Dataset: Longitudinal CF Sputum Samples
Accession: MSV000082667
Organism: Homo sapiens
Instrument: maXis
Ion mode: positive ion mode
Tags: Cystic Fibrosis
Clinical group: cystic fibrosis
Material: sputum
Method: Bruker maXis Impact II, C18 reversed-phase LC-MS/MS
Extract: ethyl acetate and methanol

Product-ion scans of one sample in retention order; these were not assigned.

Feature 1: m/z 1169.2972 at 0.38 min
{"mzs": [485.062,365.104,827.175,486.071,828.188,707.210,366.109,487.060,381.075,490.179], "intensities": [1.00,0.75,0.22,0.19,0.10,0.08,0.07,0.07,0.07,0.05]}

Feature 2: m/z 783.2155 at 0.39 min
{"mzs": [261.036,279.046,163.060,145.049,365.104,325.110,225.014,98.985,127.039,381.081,262.037,289.087,326.112,97.029,280.051,164.062,85.030], "intensities": [1.00,0.39,0.23,0.21,0.13,0.11,0.11,0.10,0.06,0.06,0.05,0.04,0.04,0.03,0.03,0.02,0.02]}

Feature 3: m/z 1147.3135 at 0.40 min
{"mzs": [365.104,707.218,366.108,708.219,367.107,381.076], "intensities": [1.00,0.18,0.15,0.04,0.04,0.03]}

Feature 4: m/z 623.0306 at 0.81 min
{"mzs": [623.030,477.980,540.016,558.017,455.995,475.991], "intensities": [1.00,0.80,0.49,0.44,0.25,0.24]}

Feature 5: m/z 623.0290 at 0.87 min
{"mzs": [540.001,623.029,558.011,354.953], "intensities": [1.00,0.93,0.42,0.27]}

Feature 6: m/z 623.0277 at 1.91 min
{"mzs": [623.031,540.001,558.017,331.971,477.986,468.961,474.961,564.753,541.014,456.041,455.973,434.980,290.007,617.247,540.049,214.937,301.940,475.990,447.740,477.371,341.862,540.502], "intensities": [1.00,0.71,0.53,0.19,0.16,0.15,0.15,0.14,0.12,0.12,0.12,0.11,0.11,0.11,0.10,0.10,0.10,0.10,0.10,0.10,0.09,0.09]}

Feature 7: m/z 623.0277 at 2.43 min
{"mzs": [623.034,540.006,540.034,558.029,164.922,226.965,415.947,455.985,542.106,529.985,434.965,477.987,360.973,329.976,541.004,316.934,415.985,426.952,450.849,583.872,395.948,268.959], "intensities": [1.00,0.64,0.60,0.25,0.23,0.23,0.20,0.20,0.19,0.19,0.18,0.18,0.17,0.17,0.16,0.16,0.15,0.14,0.13,0.13,0.12,0.12]}

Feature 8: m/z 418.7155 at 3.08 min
{"mzs": [187.144,287.053,188.145,101.071,110.073,187.107,288.058,86.098,322.183,120.082,167.090,201.121,157.136,294.185,136.075,283.104,129.104,303.059,401.236,312.138,188.077,249.098], "intensities": [1.00,0.37,0.19,0.16,0.16,0.16,0.15,0.15,0.14,0.13,0.12,0.12,0.12,0.12,0.11,0.11,0.11,0.11,0.10,0.10,0.09,0.09]}

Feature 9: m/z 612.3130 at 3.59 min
{"mzs": [303.048,553.767,303.087,304.053,166.088,554.275,223.107,201.125,173.128,457.235,120.079,528.269,361.148,129.101,370.228,198.131,324.173,471.300,342.126,448.226,341.694,585.372], "intensities": [1.00,0.45,0.29,0.28,0.25,0.22,0.19,0.17,0.16,0.15,0.12,0.11,0.10,0.10,0.10,0.09,0.09,0.09,0.09,0.09,0.09,0.09]}

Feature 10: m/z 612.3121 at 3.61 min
{"mzs": [303.052,553.764,304.049,129.105,466.247,223.103,465.099,554.767,185.056,371.147,550.821,609.320,191.115,120.082,479.260,496.047,374.711,297.153,591.641,114.068,494.196,203.092], "intensities": [1.00,0.40,0.24,0.20,0.19,0.17,0.16,0.14,0.14,0.13,0.13,0.13,0.12,0.12,0.12,0.12,0.11,0.11,0.11,0.11,0.11,0.11]}

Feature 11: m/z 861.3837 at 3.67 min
{"mzs": [861.388,859.530,703.834,852.884,846.154,727.638,764.733,768.379,610.658,859.443,330.181,491.230,773.559,678.866,702.957,746.023,634.815,813.847,734.549,761.890,695.653,343.104], "intensities": [1.00,0.12,0.11,0.10,0.09,0.09,0.09,0.08,0.08,0.08,0.08,0.08,0.08,0.08,0.07,0.07,0.07,0.07,0.07,0.07,0.07,0.07]}

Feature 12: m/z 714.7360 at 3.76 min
{"mzs": [714.733,706.323,464.711,683.338,652.047,201.125,530.282,573.957,556.224,705.708,318.185,678.686,511.171,577.250,689.109,435.704,711.666,101.071,532.274,705.912,612.987,623.740], "intensities": [1.00,0.92,0.87,0.85,0.72,0.72,0.72,0.61,0.61,0.58,0.55,0.55,0.53,0.53,0.53,0.52,0.51,0.50,0.49,0.48,0.48,0.48]}

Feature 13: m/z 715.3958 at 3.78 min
{"mzs": [715.391,298.202,129.103,216.127,705.929,120.082,670.356,298.173,713.420,663.377,573.129,673.346,260.193,707.720,705.714,671.364,712.367,706.316,599.787,654.665,243.167,562.166], "intensities": [1.00,0.07,0.07,0.07,0.07,0.07,0.06,0.06,0.05,0.05,0.05,0.05,0.05,0.05,0.05,0.05,0.05,0.05,0.04,0.04,0.04,0.04]}

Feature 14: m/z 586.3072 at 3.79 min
{"mzs": [243.169,245.076,244.171,227.064,146.122,217.082,110.072,215.135,199.087,228.067,141.098,340.146,86.097,115.088,167.079,285.170,84.047,344.144,541.269,258.140,483.304,190.996], "intensities": [1.00,0.24,0.21,0.17,0.11,0.11,0.09,0.07,0.07,0.06,0.06,0.06,0.06,0.06,0.05,0.05,0.05,0.05,0.05,0.05,0.05,0.05]}

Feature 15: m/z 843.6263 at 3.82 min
{"mzs": [843.625,501.178,643.262,840.483,840.614,536.258,774.355,832.635,147.078,537.210,786.374,310.133,216.142,817.891,572.222,841.906,732.031,757.252,274.097,817.701,517.242,631.962], "intensities": [1.00,0.06,0.04,0.02,0.02,0.02,0.02,0.02,0.02,0.02,0.02,0.02,0.02,0.02,0.02,0.02,0.02,0.02,0.02,0.02,0.02,0.02]}

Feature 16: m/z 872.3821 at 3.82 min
{"mzs": [872.383,861.384,870.866,861.130,870.631,870.361,861.633,860.872,862.136,862.403,861.894,843.632,869.858,867.131,870.134,866.880,862.628,862.188,778.695,869.940,859.616,843.841], "intensities": [1.00,0.44,0.34,0.31,0.29,0.24,0.22,0.13,0.12,0.10,0.09,0.09,0.08,0.08,0.06,0.06,0.06,0.05,0.05,0.04,0.04,0.04]}

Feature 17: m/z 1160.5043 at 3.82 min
{"mzs": [1147.852,1148.185,1148.509,1147.508,1149.181,1148.845,1149.496,1149.849,1155.521,1147.634,1156.210,1138.311,1150.175,1123.871,1155.812,1149.679,810.974,1149.555,1146.702,1081.204,962.921,1131.198], "intensities": [1.00,0.84,0.79,0.40,0.34,0.33,0.17,0.11,0.08,0.08,0.07,0.07,0.07,0.07,0.06,0.06,0.06,0.06,0.05,0.05,0.05,0.05]}

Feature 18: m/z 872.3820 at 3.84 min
{"mzs": [872.381,861.642,870.873,861.133,870.371,860.894,843.624,869.872,861.390,870.619,844.125,870.129,843.868,867.886,844.387,862.147,843.367,844.624,861.874,868.399,866.384,862.628], "intensities": [1.00,0.02,0.02,0.02,0.02,0.02,0.01,0.01,0.01,0.01,0.01,0.01,0.01,0.01,0.01,0.01,0.01,0.01,0.01,0.01,0.01,0.01]}

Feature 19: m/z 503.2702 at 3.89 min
{"mzs": [329.145,417.243,230.075,451.227,214.117,397.209,201.126,288.209,197.091,398.206,343.158,379.193,298.139,261.152,199.177,141.101,330.830,457.894,503.276,416.195,414.244,187.137], "intensities": [1.00,0.45,0.40,0.40,0.35,0.32,0.30,0.29,0.24,0.21,0.20,0.20,0.18,0.18,0.18,0.17,0.17,0.16,0.16,0.16,0.16,0.14]}

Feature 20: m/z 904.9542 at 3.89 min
{"mzs": [407.188,226.118,904.954,408.190,182.081,390.167,558.283,861.126,623.662,843.388,843.636,843.868,861.395,843.112,557.950,901.415,614.323,501.732,853.086,881.872,558.617,859.939], "intensities": [1.00,0.20,0.18,0.17,0.17,0.10,0.10,0.09,0.09,0.08,0.08,0.08,0.07,0.06,0.06,0.06,0.06,0.05,0.05,0.05,0.05,0.05]}

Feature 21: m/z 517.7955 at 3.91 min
{"mzs": [201.087,173.128,201.121,120.080,469.316,219.097,394.751,341.218,102.058,348.152,183.077,84.082,277.121,242.140,90.059,259.093,412.210,481.312,121.083,489.318,325.215,202.089], "intensities": [1.00,0.87,0.69,0.46,0.21,0.19,0.19,0.18,0.18,0.17,0.17,0.17,0.16,0.16,0.15,0.14,0.13,0.13,0.12,0.12,0.11,0.11]}

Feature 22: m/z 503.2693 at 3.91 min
{"mzs": [214.116,230.077,312.116,120.080,329.143,169.096,451.226,201.123,288.204,503.264,453.728,226.131,271.178,184.067,304.157,208.061,452.239,143.067,420.246,125.080,277.116,495.909], "intensities": [1.00,0.96,0.81,0.80,0.78,0.68,0.65,0.62,0.60,0.53,0.48,0.45,0.44,0.42,0.42,0.41,0.40,0.40,0.40,0.39,0.39,0.38]}

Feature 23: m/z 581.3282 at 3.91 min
{"mzs": [581.330,188.071,120.082,201.123,556.781,547.783,528.288,186.122,436.812,539.807,539.034,531.811,523.291,532.623,436.290,576.570,526.553,417.184,569.646,575.977,545.752,477.267], "intensities": [1.00,0.16,0.16,0.14,0.14,0.13,0.12,0.11,0.11,0.10,0.09,0.09,0.09,0.09,0.08,0.08,0.08,0.08,0.08,0.08,0.08,0.08]}

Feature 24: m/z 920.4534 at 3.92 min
{"mzs": [920.450,628.323,843.358,843.867,854.401,843.628,713.840,862.410,895.373,310.138,629.318,872.621,844.364,912.199,764.083,872.353,844.120,877.241,856.897,792.966,858.611,911.456], "intensities": [1.00,0.37,0.25,0.25,0.24,0.19,0.17,0.16,0.15,0.15,0.15,0.15,0.15,0.14,0.14,0.12,0.12,0.11,0.11,0.11,0.11,0.11]}

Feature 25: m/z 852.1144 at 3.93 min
{"mzs": [852.119,843.615,843.860,843.375,849.124,849.859,849.670,849.456,848.382,850.189,849.973,502.785,842.901,849.626,850.397,838.126,843.117,761.845,141.125,623.373,827.624,668.090], "intensities": [1.00,0.53,0.22,0.21,0.18,0.15,0.13,0.12,0.12,0.11,0.11,0.11,0.10,0.10,0.10,0.10,0.10,0.10,0.09,0.08,0.08,0.08]}

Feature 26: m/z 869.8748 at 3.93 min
{"mzs": [861.365,621.833,865.936,843.910,844.120,852.434,867.135,778.820,365.097,843.390,725.858,860.871,867.365,458.241,557.926,861.120,769.291,866.885,848.899,854.132,726.698,849.493], "intensities": [1.00,0.84,0.79,0.75,0.74,0.72,0.72,0.71,0.70,0.70,0.67,0.67,0.65,0.63,0.63,0.61,0.60,0.59,0.58,0.58,0.56,0.56]}

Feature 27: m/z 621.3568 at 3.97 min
{"mzs": [621.351,230.111,129.102,215.134,120.085,576.086,201.122,619.336,375.147,496.356,597.339,497.024,391.245,542.309,614.328,619.046,548.579,290.117,416.230,231.042,295.180,607.097], "intensities": [1.00,0.81,0.43,0.40,0.38,0.35,0.31,0.26,0.26,0.26,0.26,0.25,0.25,0.25,0.24,0.24,0.24,0.23,0.23,0.23,0.23,0.22]}

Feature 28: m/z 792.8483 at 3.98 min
{"mzs": [229.153,699.252,230.156,789.604,456.175,790.002,417.180,560.226,774.327,286.136,628.253,283.121,650.439,512.472,790.829,790.875,490.271,118.087,201.122,700.262,726.019,674.904], "intensities": [1.00,0.11,0.10,0.07,0.07,0.06,0.06,0.06,0.06,0.06,0.06,0.06,0.06,0.06,0.06,0.06,0.05,0.05,0.05,0.05,0.05,0.05]}

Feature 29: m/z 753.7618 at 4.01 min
{"mzs": [753.764,517.175,740.701,751.909,747.760,679.870,698.522,751.844,697.729,563.342,747.156,693.284,697.611,556.741,292.068,399.235,628.008,679.705,750.901,609.078,750.365,701.767], "intensities": [1.00,0.17,0.16,0.14,0.13,0.13,0.13,0.13,0.13,0.12,0.12,0.12,0.12,0.12,0.12,0.12,0.12,0.12,0.12,0.11,0.11,0.11]}

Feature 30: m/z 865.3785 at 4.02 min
{"mzs": [861.127,861.886,861.380,861.634,860.876,865.381,862.369,862.130,860.924,860.625,861.735,837.714,856.612,857.156,862.428,616.338,853.102,852.860,862.488,708.648,860.674,695.912], "intensities": [1.00,0.59,0.57,0.37,0.36,0.18,0.16,0.13,0.12,0.11,0.08,0.07,0.07,0.07,0.07,0.06,0.06,0.05,0.05,0.05,0.05,0.05]}

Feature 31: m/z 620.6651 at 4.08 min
{"mzs": [587.901,611.924,393.211,358.177,416.920,136.074,534.192,243.136,589.841,614.936,490.860,312.112,614.328,618.411,84.085,366.883,556.575,84.047,297.161,613.345,617.315,284.160], "intensities": [1.00,0.87,0.85,0.83,0.83,0.82,0.81,0.80,0.80,0.80,0.78,0.78,0.76,0.74,0.73,0.72,0.72,0.71,0.71,0.71,0.70,0.68]}

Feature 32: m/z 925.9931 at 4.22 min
{"mzs": [922.010,923.005,632.341,861.629,244.128,924.014,632.378,923.086,682.837,727.577,860.852,438.232,921.889,917.913,627.356,409.172,538.697,868.207,923.873,453.336,861.380,779.387], "intensities": [1.00,0.71,0.18,0.15,0.12,0.12,0.10,0.10,0.10,0.09,0.09,0.09,0.09,0.09,0.08,0.08,0.07,0.07,0.07,0.07,0.07,0.07]}

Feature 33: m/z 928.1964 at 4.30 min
{"mzs": [928.192,925.438,627.017,632.321,924.656,906.076,203.111,850.343,365.104,873.982,758.853,828.025,909.799,898.669,279.171,585.317,667.382,926.395,315.156,204.089,892.972,915.948], "intensities": [1.00,0.18,0.18,0.17,0.15,0.14,0.14,0.14,0.13,0.13,0.12,0.12,0.12,0.12,0.12,0.12,0.12,0.12,0.11,0.11,0.11,0.11]}

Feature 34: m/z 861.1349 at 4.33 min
{"mzs": [861.136,278.147,836.378,856.908,673.132,842.946,763.233,229.115,561.291,858.440,670.847,858.706,689.731,87.061,361.184,381.199,839.362,803.674,678.169,558.269,353.276,856.865], "intensities": [1.00,0.11,0.11,0.10,0.09,0.09,0.09,0.09,0.09,0.08,0.08,0.08,0.08,0.07,0.07,0.07,0.07,0.07,0.07,0.07,0.07,0.07]}

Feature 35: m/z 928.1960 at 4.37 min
{"mzs": [928.205,782.420,365.106,800.417,446.263,917.210,926.469,879.358,923.781,232.081,826.733,911.208,538.254,895.991,486.286,674.663,889.752,167.122,649.290,579.520,770.976,842.402], "intensities": [1.00,0.15,0.10,0.10,0.09,0.09,0.08,0.08,0.08,0.08,0.07,0.07,0.07,0.06,0.06,0.06,0.06,0.06,0.06,0.06,0.06,0.06]}

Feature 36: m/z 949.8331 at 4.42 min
{"mzs": [632.333,438.232,341.183,535.283,633.340,875.462,331.175,463.738,274.152,733.390,941.508,244.128,714.381,876.467,212.099,415.233,557.319,536.284,941.021,892.483,942.014,474.259], "intensities": [1.00,0.72,0.59,0.55,0.37,0.24,0.23,0.22,0.21,0.20,0.20,0.20,0.19,0.19,0.17,0.17,0.17,0.17,0.16,0.16,0.16,0.15]}

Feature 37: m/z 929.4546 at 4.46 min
{"mzs": [927.943,505.287,504.279,927.716,785.400,818.079,818.410,120.083,415.211,586.301,660.029,662.856,303.158,459.751,213.120,822.428,859.378,871.459,702.422,310.175,365.099,185.055], "intensities": [1.00,0.30,0.27,0.23,0.20,0.16,0.14,0.13,0.13,0.13,0.12,0.11,0.10,0.10,0.09,0.09,0.09,0.09,0.09,0.08,0.08,0.08]}

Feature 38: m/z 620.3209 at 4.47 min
{"mzs": [207.110,235.108,564.307,565.312,86.098,214.112,614.084,575.360,334.171,562.276,186.089,131.072,215.144,611.788,481.241,620.321,343.167,565.388,258.143,426.913,230.127,276.997], "intensities": [1.00,0.28,0.22,0.21,0.20,0.20,0.19,0.19,0.18,0.18,0.17,0.17,0.17,0.17,0.17,0.16,0.16,0.15,0.15,0.15,0.15,0.15]}

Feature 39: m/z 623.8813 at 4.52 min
{"mzs": [622.027,187.143,215.135,605.084,89.062,201.122,477.086,555.260,619.388,80.062,157.099,489.770,605.754,604.828,576.326,371.217,378.678,265.159,584.510,252.148,526.857,245.120], "intensities": [1.00,0.11,0.07,0.06,0.04,0.04,0.04,0.04,0.04,0.04,0.04,0.04,0.04,0.04,0.04,0.03,0.03,0.03,0.03,0.03,0.03,0.03]}

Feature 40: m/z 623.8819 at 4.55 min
{"mzs": [622.026,187.146,302.169,357.171,136.074,133.095,457.278,610.558,215.140,110.072,157.112,578.306,286.140,470.898,530.697,589.234,324.107,224.094,512.879,339.170,270.144,155.080], "intensities": [1.00,0.13,0.10,0.07,0.07,0.06,0.05,0.05,0.05,0.04,0.04,0.04,0.04,0.04,0.04,0.04,0.04,0.04,0.04,0.04,0.04,0.04]}

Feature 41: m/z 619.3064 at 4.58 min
{"mzs": [540.004,213.085,133.084,520.894,336.936,377.717,464.287,251.086,413.987,598.919,86.096,497.207,198.140,443.730,183.135,187.087,215.134,415.969,432.179,207.068,91.053,242.186], "intensities": [1.00,0.83,0.79,0.65,0.64,0.64,0.62,0.61,0.60,0.60,0.58,0.56,0.55,0.54,0.53,0.53,0.52,0.52,0.52,0.51,0.51,0.51]}

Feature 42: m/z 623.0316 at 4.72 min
{"mzs": [133.085,177.114,623.038,124.082,265.163,115.074,111.074,102.069,309.191,540.004,293.181,241.137,233.785,529.318,327.194,575.620,283.181,569.334,427.481,87.085,307.161,542.974], "intensities": [1.00,0.42,0.40,0.27,0.26,0.26,0.24,0.24,0.16,0.16,0.16,0.15,0.15,0.15,0.15,0.15,0.15,0.13,0.13,0.13,0.12,0.12]}

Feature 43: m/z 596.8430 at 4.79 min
{"mzs": [133.085,177.112,283.178,309.184,371.229,177.149,102.068,437.235,263.153,166.095,146.093,221.134,449.228,167.080,89.061,124.083,132.101,219.085,488.036,113.061,175.092,463.228], "intensities": [1.00,0.87,0.22,0.18,0.17,0.16,0.15,0.14,0.13,0.11,0.11,0.11,0.11,0.10,0.09,0.09,0.08,0.08,0.08,0.08,0.08,0.07]}

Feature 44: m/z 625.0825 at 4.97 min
{"mzs": [622.025,623.032,383.917,414.294,277.140,615.220,365.114,467.069,121.085,181.083,510.300,608.358,309.169,265.146,591.818,291.006,550.859,252.046,353.183,371.876,453.878,257.122], "intensities": [1.00,0.25,0.10,0.09,0.09,0.08,0.08,0.08,0.08,0.07,0.07,0.07,0.07,0.07,0.07,0.07,0.07,0.07,0.06,0.06,0.06,0.06]}

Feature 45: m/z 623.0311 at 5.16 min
{"mzs": [540.003,477.990,160.042,353.951,185.128,307.972,131.060,175.077,416.004,455.979,393.967,557.997,311.139,512.975,395.974,342.892,432.266,447.006,185.039,462.886,495.263,195.115], "intensities": [1.00,0.45,0.44,0.36,0.34,0.34,0.33,0.33,0.33,0.32,0.31,0.31,0.30,0.30,0.30,0.29,0.29,0.28,0.27,0.26,0.26,0.25]}

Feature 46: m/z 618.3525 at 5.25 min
{"mzs": [615.562,573.958,365.108,593.857,262.163,613.085,554.005,183.065,293.104,245.096,413.176,337.105,277.113,156.948,544.341,185.159,497.357,590.200,322.082,435.044,565.755,501.729], "intensities": [1.00,0.97,0.96,0.95,0.93,0.92,0.83,0.80,0.76,0.75,0.75,0.74,0.72,0.71,0.70,0.69,0.69,0.67,0.66,0.65,0.65,0.65]}

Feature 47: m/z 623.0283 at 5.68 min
{"mzs": [623.030,540.003,455.983,491.242,353.969,338.897,136.075,436.006,344.995,278.154,376.953,391.917,286.048,391.975,192.020,152.984,331.953,129.065,406.155,401.894,336.821,453.250], "intensities": [1.00,0.35,0.25,0.22,0.20,0.20,0.20,0.20,0.19,0.19,0.18,0.18,0.18,0.18,0.18,0.17,0.17,0.17,0.17,0.17,0.16,0.16]}

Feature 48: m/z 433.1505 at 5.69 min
{"mzs": [403.100,433.146,385.084,360.094,138.100,418.123,184.130,386.089,367.256,376.953,419.129,312.990,403.055,390.246,300.063,397.316,344.975,191.068,358.097,384.263,350.974,286.986], "intensities": [1.00,0.20,0.12,0.10,0.09,0.09,0.08,0.08,0.08,0.08,0.08,0.08,0.07,0.07,0.07,0.07,0.06,0.06,0.06,0.06,0.06,0.06]}

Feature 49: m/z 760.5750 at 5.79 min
{"mzs": [184.072,577.532,758.557,640.000,578.512,185.075,709.010,272.088,467.264,626.730,313.271,130.082,629.672,590.851,639.895,185.012,628.195,461.058,217.137,760.577,284.215,485.262], "intensities": [1.00,0.31,0.10,0.09,0.09,0.08,0.08,0.07,0.07,0.07,0.07,0.07,0.07,0.07,0.06,0.06,0.06,0.06,0.06,0.06,0.06,0.06]}

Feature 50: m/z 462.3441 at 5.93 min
{"mzs": [282.277,264.270,252.270,417.320,107.087,262.242,154.156,300.887,283.282,220.134,265.265,137.001,240.270,196.047,248.903,369.953,278.868,264.916,253.268,238.257,426.323,164.929], "intensities": [1.00,0.27,0.20,0.13,0.11,0.11,0.10,0.10,0.10,0.10,0.09,0.09,0.09,0.08,0.08,0.08,0.07,0.07,0.07,0.07,0.06,0.06]}

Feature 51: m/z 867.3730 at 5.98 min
{"mzs": [453.169,454.169,437.194,455.167,605.548,352.206,454.231,363.207,453.099,604.547,455.459,646.928,429.893,170.047,338.250,508.235,602.886,605.601,618.969,262.083,679.723,626.691], "intensities": [1.00,0.49,0.17,0.17,0.10,0.09,0.08,0.07,0.06,0.06,0.06,0.06,0.06,0.06,0.06,0.05,0.05,0.05,0.05,0.05,0.05,0.05]}

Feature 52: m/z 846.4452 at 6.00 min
{"mzs": [437.193,415.212,119.085,416.209,281.122,844.153,365.104,530.985,806.342,415.172,397.099,147.062,209.076,843.629,843.864,786.142,110.073,482.299,453.166,761.516,167.087,172.115], "intensities": [1.00,0.69,0.37,0.13,0.12,0.09,0.09,0.08,0.08,0.08,0.08,0.07,0.07,0.07,0.07,0.07,0.07,0.06,0.06,0.06,0.06,0.06]}

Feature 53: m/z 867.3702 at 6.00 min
{"mzs": [453.164,454.170,455.175,91.058,437.192,840.418,604.540,820.117,325.127,437.136,774.901,723.086,217.079,746.839,270.183,623.846,737.018,650.580,104.111,605.534,304.128,586.975], "intensities": [1.00,0.25,0.18,0.13,0.13,0.06,0.06,0.06,0.06,0.05,0.05,0.05,0.05,0.05,0.05,0.05,0.05,0.05,0.05,0.04,0.04,0.04]}

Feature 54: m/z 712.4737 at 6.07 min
{"mzs": [280.261,437.195,438.193,281.262,435.737,215.134,175.124,119.083,361.195,404.041,250.255,634.356,542.371,136.076,135.085,489.030,542.982,184.076,526.970,622.033,285.149,258.860], "intensities": [1.00,0.68,0.48,0.12,0.11,0.11,0.09,0.09,0.09,0.08,0.08,0.08,0.08,0.08,0.08,0.08,0.07,0.07,0.07,0.07,0.07,0.07]}

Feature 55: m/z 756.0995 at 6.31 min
{"mzs": [184.072,159.091,650.067,754.575,423.237,419.299,738.374,705.894,339.161,438.233,554.611,367.327,288.999,580.039,590.889,669.296,740.987,594.382,716.017,252.098,201.124,754.526], "intensities": [1.00,0.11,0.11,0.11,0.10,0.10,0.09,0.09,0.08,0.08,0.08,0.08,0.08,0.08,0.08,0.08,0.08,0.07,0.07,0.07,0.07,0.07]}

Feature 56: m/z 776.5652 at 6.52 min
{"mzs": [184.074,133.105,603.530,339.288,450.203,389.305,619.125,591.361,215.148,299.225,385.268,604.617,772.556,337.273,273.080,445.663,592.523,654.493,361.189,626.672,272.158,451.035], "intensities": [1.00,0.18,0.15,0.14,0.14,0.11,0.10,0.10,0.09,0.09,0.09,0.08,0.08,0.08,0.08,0.08,0.08,0.08,0.08,0.08,0.08,0.08]}

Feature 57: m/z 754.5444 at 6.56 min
{"mzs": [754.544,184.075,382.275,495.350,383.273,467.356,260.187,268.228,525.200,684.914,362.278,498.029,107.087,246.147,468.353,560.876,269.234,340.157,392.290,389.302,486.828,131.083], "intensities": [1.00,0.55,0.20,0.15,0.14,0.13,0.08,0.08,0.06,0.06,0.05,0.05,0.05,0.05,0.05,0.05,0.05,0.05,0.05,0.05,0.05,0.05]}

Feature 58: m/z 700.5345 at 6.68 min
{"mzs": [184.073,337.278,364.258,339.298,155.010,370.859,604.545,326.185,284.293,523.268,81.071,434.002,79.053,164.083,285.124,123.115,258.154,268.121,385.182,182.028,221.126,599.146], "intensities": [1.00,0.12,0.10,0.10,0.08,0.08,0.08,0.07,0.07,0.07,0.06,0.06,0.06,0.06,0.06,0.06,0.06,0.05,0.05,0.05,0.05,0.05]}

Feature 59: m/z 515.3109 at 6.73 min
{"mzs": [459.246,478.328,104.107,460.268,140.079,347.248,479.326,313.275,458.711,163.071,303.301,496.333,286.139,371.155,450.274,225.046,449.206,227.056,194.130,513.269,341.140,403.230], "intensities": [1.00,0.13,0.12,0.11,0.10,0.09,0.09,0.09,0.08,0.07,0.07,0.07,0.07,0.07,0.06,0.06,0.06,0.06,0.06,0.06,0.05,0.05]}

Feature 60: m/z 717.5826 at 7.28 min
{"mzs": [184.072,339.292,575.504,237.218,164.987,147.125,124.998,261.152,367.058,311.192,465.353,190.025,137.052,541.033,700.576,211.097,717.580,107.086,254.005,625.955,355.234,221.919], "intensities": [1.00,0.11,0.10,0.05,0.05,0.05,0.04,0.04,0.04,0.04,0.04,0.04,0.04,0.04,0.03,0.03,0.03,0.03,0.03,0.03,0.03,0.03]}

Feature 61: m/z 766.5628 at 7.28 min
{"mzs": [184.073,627.533,579.520,605.558,186.075,347.116,135.117,764.499,185.072,726.529,341.310,607.171,117.094,578.511,518.761,402.226,328.268,667.611,606.540,391.315,353.118,723.485], "intensities": [1.00,0.13,0.10,0.08,0.08,0.07,0.07,0.07,0.07,0.06,0.06,0.06,0.06,0.06,0.06,0.06,0.05,0.05,0.05,0.05,0.05,0.05]}

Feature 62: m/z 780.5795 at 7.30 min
{"mzs": [184.073,389.302,185.076,723.498,146.982,339.283,597.485,639.586,666.479,575.508,721.485,721.454,335.256,641.345,361.265,362.276,393.313,547.189,203.003,722.480,598.487,708.233], "intensities": [1.00,0.14,0.07,0.06,0.06,0.05,0.05,0.04,0.04,0.04,0.04,0.04,0.04,0.03,0.03,0.03,0.03,0.03,0.03,0.03,0.03,0.03]}

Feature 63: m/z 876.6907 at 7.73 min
{"mzs": [184.074,603.536,876.680,504.347,780.544,257.942,421.294,625.711,630.620,185.071,145.103,658.519,575.224,517.140,367.168,213.121,757.557,503.374,840.100,286.315,386.141,717.297], "intensities": [1.00,0.33,0.27,0.11,0.10,0.10,0.10,0.09,0.09,0.09,0.09,0.08,0.08,0.08,0.08,0.08,0.07,0.07,0.07,0.07,0.07,0.07]}
